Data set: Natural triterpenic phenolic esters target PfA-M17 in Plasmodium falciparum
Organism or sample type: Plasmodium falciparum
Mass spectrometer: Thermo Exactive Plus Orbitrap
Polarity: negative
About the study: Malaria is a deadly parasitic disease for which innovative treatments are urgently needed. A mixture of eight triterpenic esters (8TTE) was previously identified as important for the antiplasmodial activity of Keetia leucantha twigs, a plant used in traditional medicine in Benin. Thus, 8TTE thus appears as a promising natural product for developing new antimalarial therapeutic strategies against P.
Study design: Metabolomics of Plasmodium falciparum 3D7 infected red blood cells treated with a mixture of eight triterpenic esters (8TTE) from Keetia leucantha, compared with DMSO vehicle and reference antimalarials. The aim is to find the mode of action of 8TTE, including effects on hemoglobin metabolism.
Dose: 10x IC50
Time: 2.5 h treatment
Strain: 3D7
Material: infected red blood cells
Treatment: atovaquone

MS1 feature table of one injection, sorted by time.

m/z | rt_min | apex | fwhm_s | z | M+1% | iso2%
224.056 | 14.53 | 1.1e6 | 5 | 1 | 11 | -
212.129 | 14.53 | 5.7e5 | 20 | - | - | -
331.260 | 14.54 | 6.6e5 | 9 | 1 | 20 | -
174.960 | 14.55 | 5.8e5 | 27 | - | - | -
343.260 | 14.58 | 8.7e5 | 15 | 1 | 22 | -
170.119 | 14.58 | 5.3e5 | 44 | 1 | 13 | -
187.061 | 14.60 | 7.2e5 | 6 | 1 | 10 | -
256.228 | 14.61 | 7.3e5 | 8 | 1 | 18 | -
264.137 | 14.62 | 7.5e5 | 12 | 1 | 13 | 35
191.092 | 14.63 | 3.9e6 | 7 | - | - | -
268.132 | 14.63 | 2.9e6 | 12 | - | - | -
159.102 | 14.64 | 5.1e6 | 3 | - | - | -
182.988 | 14.64 | 2.4e6 | 2 | - | - | -
191.020 | 14.65 | 3.1e6 | 3 | - | - | -
143.071 | 14.65 | 2.3e6 | 8 | 1 | 8 | -
292.177 | 14.65 | 9.9e5 | 12 | 1 | 15 | -
270.129 | 14.65 | 9.4e5 | 11 | 1 | 13 | -
156.103 | 14.69 | 4.3e6 | 10 | - | - | -
390.250 | 14.69 | 1.0e6 | 6 | 1 | 21 | -
450.082 | 14.70 | 1.1e6 | 5 | 1 | 14 | -
139.076 | 14.70 | 6.7e5 | 6 | - | - | -
173.082 | 14.73 | 3.6e6 | 11 | - | - | -
165.019 | 14.73 | 2.7e6 | 2 | - | - | -
317.197 | 14.73 | 5.2e5 | 6 | 1 | 20 | -
392.265 | 14.74 | 2.6e6 | 7 | 1 | 19 | 2
208.134 | 14.75 | 1.5e6 | 8 | 1 | 14 | -
203.110 | 14.75 | 1.2e6 | 9 | 1 | 10 | -
404.265 | 14.75 | 9.3e5 | 7 | - | - | -
327.198 | 14.76 | 7.7e5 | 6 | - | - | -
343.098 | 14.76 | 7.0e5 | 7 | 1 | 12 | -
174.960 | 14.77 | 5.7e5 | 22 | - | - | -
241.106 | 14.78 | 7.0e5 | 8 | 1 | 13 | -
305.197 | 14.82 | 1.9e6 | 5 | 1 | 15 | -
156.946 | 14.83 | 3.5e6 | 6 | - | - | -
304.553 | 14.83 | 2.2e6 | 7 | 2 | 23 | -
191.092 | 14.83 | 3.6e6 | 10 | - | - | -
146.090 | 14.83 | 3.4e6 | 5 | 1 | 4 | -
214.181 | 14.83 | 3.3e6 | 9 | - | - | -
286.239 | 14.83 | 2.8e6 | 7 | 1 | 17 | -
191.020 | 14.83 | 2.7e6 | 3 | - | - | -
291.181 | 14.83 | 5.6e5 | 5 | 1 | 16 | -
610.113 | 14.84 | 4.5e6 | 7 | 1 | 20 | 7
401.338 | 14.84 | 7.8e5 | 16 | 1 | 24 | -
141.017 | 14.87 | 2.3e6 | 57 | - | - | -
345.239 | 14.89 | 1.5e6 | 21 | 1 | 19 | -
359.125 | 14.89 | 1.2e6 | 5 | 1 | 20 | -
247.119 | 14.90 | 8.5e5 | 6 | 1 | 16 | -
300.182 | 14.90 | 7.3e5 | 17 | 1 | 19 | -
345.276 | 14.91 | 3.2e6 | 9 | 1 | 19 | -
143.071 | 14.91 | 2.5e6 | 7 | 1 | 8 | 24
282.207 | 14.92 | 3.7e6 | 5 | 1 | 19 | -
279.106 | 14.93 | 1.0e6 | 9 | - | - | -
333.192 | 14.94 | 1.0e6 | 7 | 1 | 21 | -
347.171 | 14.95 | 4.1e6 | 5 | 1 | 18 | -
362.603 | 14.96 | 6.6e5 | 6 | - | - | -
319.176 | 14.96 | 5.1e5 | 8 | - | - | -
657.941 | 14.97 | 2.9e6 | 6 | 1 | 9 | 5
232.155 | 14.98 | 4.3e6 | 3 | - | - | -
191.092 | 14.98 | 3.0e6 | 2 | - | - | -
402.011 | 14.98 | 2.6e6 | 6 | 1 | 11 | -
406.245 | 14.98 | 1.7e6 | 9 | 1 | 19 | -
240.485 | 14.98 | 8.1e5 | 6 | - | - | -
188.093 | 14.99 | 2.8e6 | 3 | 1 | 10 | -
402.250 | 14.99 | 2.5e6 | 9 | 1 | 22 | -
173.079 | 14.99 | 1.0e6 | 7 | - | - | -
173.086 | 14.99 | 6.3e5 | 6 | - | - | -
503.959 | 14.99 | 5.9e5 | 6 | - | - | -
238.072 | 15.00 | 7.1e5 | 5 | 1 | 15 | -
217.072 | 15.02 | 2.2e6 | 2 | - | - | -
354.984 | 15.02 | 8.4e5 | 6 | - | - | -
264.951 | 15.03 | 2.2e6 | 2 | - | - | -
225.113 | 15.03 | 2.1e6 | 6 | 1 | 14 | -
547.733 | 15.03 | 1.8e6 | 5 | 2 | 55 | -
374.255 | 15.03 | 5.3e5 | 6 | 1 | 22 | -
156.103 | 15.04 | 5.0e6 | 8 | - | - | -
191.092 | 15.04 | 3.0e6 | 3 | - | - | -
316.213 | 15.04 | 1.3e6 | 6 | 1 | 19 | -
388.271 | 15.04 | 7.6e5 | 5 | 1 | 21 | -
242.212 | 15.05 | 1.4e6 | 7 | 1 | 13 | -
396.994 | 15.05 | 9.1e5 | 5 | 1 | 10 | -
328.249 | 15.06 | 3.8e6 | 13 | 1 | 18 | -
264.137 | 15.06 | 2.4e6 | 7 | 1 | 11 | 30
579.027 | 15.06 | 2.0e6 | 5 | 1 | 17 | 5
191.020 | 15.06 | 3.3e6 | 9 | - | - | -
268.132 | 15.06 | 1.3e6 | 7 | 1 | 13 | 31
241.315 | 15.06 | 1.2e6 | 2 | - | - | -
189.077 | 15.06 | 1.1e6 | 2 | - | - | -
354.974 | 15.06 | 7.5e5 | 3 | - | - | -
171.066 | 15.06 | 7.2e5 | 3 | - | - | -
286.166 | 15.07 | 9.6e5 | 8 | 1 | 17 | -
706.875 | 15.07 | 6.0e5 | 3 | - | - | -
184.985 | 15.08 | 1.3e6 | 6 | - | - | -
998.079 | 15.08 | 8.1e5 | 3 | 1 | 25 | -
290.948 | 15.08 | 6.2e5 | 6 | - | - | -
111.081 | 15.09 | 3.9e6 | 7 | - | - | -
176.936 | 15.09 | 5.2e5 | 3 | - | - | -
202.108 | 15.10 | 1.4e6 | 3 | - | - | -
121.029 | 15.10 | 6.5e5 | 24 | - | - | -
191.092 | 15.11 | 3.2e6 | 5 | - | - | -
171.066 | 15.11 | 1.9e6 | 5 | 1 | 10 | -
265.070 | 15.11 | 9.0e5 | 5 | - | - | -
264.963 | 15.11 | 7.9e5 | 5 | - | - | -
169.087 | 15.11 | 6.7e5 | 7 | - | - | -
247.119 | 15.11 | 5.5e5 | 7 | 1 | 14 | -
933.329 | 15.12 | 2.3e6 | 4 | 1 | 35 | 10
264.961 | 15.12 | 1.9e6 | 5 | - | - | -
264.835 | 15.12 | 5.6e5 | 3 | - | - | -
202.108 | 15.13 | 1.4e6 | 5 | 1 | 9 | -
642.125 | 15.13 | 9.2e5 | 7 | 1 | 23 | -
264.921 | 15.13 | 8.0e5 | 3 | - | - | -
264.981 | 15.13 | 5.8e5 | 4 | - | - | -
264.996 | 15.13 | 5.5e5 | 5 | - | - | -
214.181 | 15.14 | 3.2e6 | 9 | - | - | -
137.024 | 15.15 | 3.9e6 | 5 | 1 | 7 | -
159.066 | 15.15 | 3.0e6 | 11 | - | - | -
534.197 | 15.15 | 7.2e5 | 6 | 1 | 27 | -
270.207 | 15.16 | 1.5e6 | 7 | 1 | 18 | -
286.934 | 15.16 | 1.5e6 | 10 | - | - | -
397.307 | 15.16 | 1.3e6 | 10 | 1 | 23 | -
204.124 | 15.16 | 5.4e5 | 14 | 1 | 11 | -
191.092 | 15.17 | 3.1e6 | 21 | - | - | -
258.207 | 15.17 | 1.9e6 | 7 | 1 | 14 | -
264.959 | 15.17 | 1.2e6 | 2 | - | - | -
198.113 | 15.17 | 5.3e5 | 26 | - | - | -
200.129 | 15.18 | 1.0e6 | 7 | 1 | 9 | -
203.092 | 15.18 | 8.1e5 | 7 | 1 | 11 | -
243.171 | 15.18 | 5.2e5 | 13 | - | - | -
214.181 | 15.19 | 3.8e6 | 21 | - | - | -
185.082 | 15.19 | 2.6e6 | 2 | - | - | -
296.186 | 15.19 | 2.2e6 | 6 | 1 | 17 | -
141.017 | 15.19 | 1.2e6 | 10 | - | - | -
230.176 | 15.19 | 6.1e5 | 24 | - | - | -
143.071 | 15.20 | 5.4e6 | 2 | - | - | -
350.920 | 15.20 | 2.5e6 | 6 | - | - | -
156.946 | 15.20 | 2.4e6 | 11 | - | - | -
282.207 | 15.20 | 2.3e6 | 11 | 1 | 17 | -
272.223 | 15.20 | 1.0e6 | 9 | 1 | 15 | -
170.082 | 15.22 | 2.2e6 | 2 | - | - | -
428.131 | 15.22 | 1.2e6 | 5 | 2 | 45 | -
162.982 | 15.22 | 8.5e5 | 6 | - | - | -
256.228 | 15.23 | 9.3e5 | 10 | 1 | 15 | -
308.978 | 15.23 | 5.9e5 | 5 | - | - | -
185.082 | 15.24 | 5.4e6 | 6 | 1 | 10 | -
418.955 | 15.24 | 8.4e5 | 6 | - | - | -
372.239 | 15.24 | 5.3e5 | 6 | 1 | 22 | -
442.017 | 15.25 | 4.7e6 | 7 | 1 | 12 | -
723.192 | 15.25 | 4.3e6 | 5 | 1 | 22 | 5
400.944 | 15.25 | 2.9e6 | 5 | 1 | 6 | 3
371.538 | 15.25 | 2.7e6 | 5 | 2 | 24 | -
744.084 | 15.25 | 1.4e6 | 5 | 1 | 20 | -
260.488 | 15.25 | 1.1e6 | 7 | - | - | -
141.092 | 15.25 | 9.7e5 | 25 | - | - | -
230.139 | 15.25 | 7.4e5 | 11 | - | - | -
504.943 | 15.25 | 5.9e5 | 3 | - | - | -
860.134 | 15.25 | 5.5e5 | 3 | 1 | 23 | -
684.170 | 15.26 | 8.9e5 | 5 | 1 | 26 | -
325.602 | 15.26 | 7.7e5 | 6 | 2 | 28 | -
199.968 | 15.26 | 7.3e5 | 6 | - | - | -
302.233 | 15.26 | 1.7e6 | 8 | 1 | 17 | -
258.171 | 15.26 | 7.5e5 | 11 | 1 | 15 | -
241.478 | 15.26 | 6.7e5 | 5 | 2 | 29 | -
246.941 | 15.27 | 4.0e6 | 5 | 1 | 4 | -
715.195 | 15.28 | 7.7e5 | 6 | 2 | 57 | -
366.582 | 15.29 | 8.7e5 | 6 | 2 | 35 | -
244.155 | 15.30 | 4.1e6 | 6 | 1 | 11 | -
415.354 | 15.30 | 2.6e6 | 13 | 1 | 26 | 3
252.992 | 15.30 | 2.6e6 | 6 | 2 | 22 | -
287.197 | 15.30 | 8.3e5 | 12 | 1 | 19 | -
158.923 | 15.30 | 5.9e5 | 8 | - | - | -
145.087 | 15.31 | 4.7e6 | 14 | - | - | -
191.020 | 15.31 | 2.7e6 | 19 | - | - | -
343.260 | 15.31 | 1.9e6 | 15 | 1 | 17 | -
391.310 | 15.31 | 9.3e5 | 12 | 1 | 21 | 32
284.223 | 15.32 | 3.2e6 | 9 | 1 | 19 | -
300.218 | 15.32 | 8.4e5 | 9 | - | - | -
126.500 | 15.32 | 6.1e5 | 7 | - | - | -
258.134 | 15.34 | 7.1e5 | 10 | 1 | 14 | -
366.928 | 15.35 | 8.2e5 | 10 | - | - | -
186.113 | 15.36 | 1.5e6 | 9 | 1 | 12 | -
681.952 | 15.36 | 7.0e5 | 10 | - | - | -
617.584 | 15.36 | 5.9e5 | 9 | 2 | 41 | -
246.171 | 15.37 | 3.7e6 | 2 | - | - | -
506.007 | 15.37 | 1.6e6 | 3 | 1 | 13 | -
883.161 | 15.37 | 1.3e6 | 11 | 1 | 30 | 9
527.970 | 15.37 | 9.8e5 | 13 | 1 | 13 | -
200.093 | 15.38 | 1.3e6 | 6 | 1 | 12 | -
401.015 | 15.38 | 9.6e5 | 6 | 1 | 11 | -
206.155 | 15.39 | 1.2e6 | 14 | 1 | 14 | -
274.166 | 15.40 | 4.5e6 | 14 | 1 | 15 | -
244.192 | 15.40 | 6.4e5 | 10 | - | - | -
214.145 | 15.42 | 8.0e5 | 15 | - | - | -
395.291 | 15.42 | 7.0e5 | 15 | - | - | -
290.161 | 15.43 | 1.3e6 | 7 | 1 | 17 | -
270.207 | 15.44 | 2.8e6 | 10 | 1 | 16 | -
303.192 | 15.44 | 2.7e6 | 10 | 1 | 18 | -
182.118 | 15.45 | 5.9e5 | 8 | - | - | -
359.255 | 15.46 | 2.0e6 | 9 | 1 | 20 | 6
195.150 | 15.46 | 1.2e6 | 7 | 1 | 14 | -
286.166 | 15.47 | 2.7e6 | 8 | - | - | -
113.097 | 15.47 | 1.2e6 | 5 | 1 | 8 | -
